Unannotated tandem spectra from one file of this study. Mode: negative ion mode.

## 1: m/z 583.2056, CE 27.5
152.0109 999
583.2045 994
108.0208 468
61.9872 199
399.0940 151
109.0289 99
59.0127 86
523.3456 68
71.0127 65
417.1053 65
522.3376 51
153.0169 49
101.0235 37
89.0234 36

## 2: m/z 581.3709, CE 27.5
59.0126 999
277.2182 36

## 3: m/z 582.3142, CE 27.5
61.9872 999
75.0076 48

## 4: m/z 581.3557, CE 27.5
359.2810 999
61.9872 262
59.0127 171
360.2845 115
116.9277 101
71.0127 66
96.9591 46
175.0241 42
253.2176 38
101.0233 35
75.0076 34
89.0233 32
113.0237 30
419.1168 28

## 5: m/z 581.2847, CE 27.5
521.2613 999
71.0127 499
59.0126 363
85.0284 354
101.0235 315
389.2185 214
419.1716 189
113.0236 185
73.0284 163
89.0234 147
161.0451 138
522.2657 128
99.0078 81
373.1312 74

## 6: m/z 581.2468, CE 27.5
59.0126 999
581.2474 698
449.2036 506
269.1398 501
75.0076 413
71.0127 370
389.1613 261
209.1183 254
89.0233 243
101.0235 216
85.0283 161
477.2370 152
113.0237 137
521.3347 108

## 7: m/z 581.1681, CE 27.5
581.1676 999
134.0366 673
193.0503 461
149.0602 299
283.0983 217
284.1055 190
521.3347 187
147.0445 186
269.0822 182
387.1097 170
268.0747 159
270.0899 113
297.1139 113
71.0127 111

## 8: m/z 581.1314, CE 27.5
581.1312 999
435.0728 672
151.0031 372
389.0674 319
178.9983 249
407.0780 158
434.0650 141
107.0129 134
417.0628 129
406.0699 109
152.0111 105
436.0770 91
193.0140 73
255.0667 67

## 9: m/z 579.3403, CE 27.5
59.0127 999
357.2655 874
61.9872 512
71.0128 203
72.9920 191
101.0236 148
113.0236 137
297.2436 133
279.2335 120
358.2686 120
85.0286 96
89.0232 77
73.0284 72
83.0128 70

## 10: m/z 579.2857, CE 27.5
579.2856 999
80.9641 691
96.9591 344
94.9799 186
225.0075 167
79.9563 128
164.9860 116
71.0127 85
78.9849 74
148.9910 60
281.2487 59
506.3250 59
152.9855 58
151.0031 46

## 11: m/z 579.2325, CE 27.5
269.0454 999
270.0486 845
271.0516 723
268.0382 219
59.0127 106
251.1292 85
431.1930 78
165.0399 67
71.0127 59
207.1389 53
117.0337 46
99.0442 43
75.0076 42
272.0545 41

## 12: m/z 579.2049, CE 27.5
579.2012 999
337.1089 559
319.0978 296
80.9641 144
561.1926 114
82.9599 101
336.1017 74
520.1550 62
149.0605 57
320.1034 57
151.0032 55
338.1129 55
479.1150 49
291.1022 47

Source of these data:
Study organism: Lespedeza thunbergii subsp. Formosa
Instrument: Q Exactive
Title: Reference metabolome of Lespedeza thunbergii subsp. Formosa, several tissues, redundant spectra removed
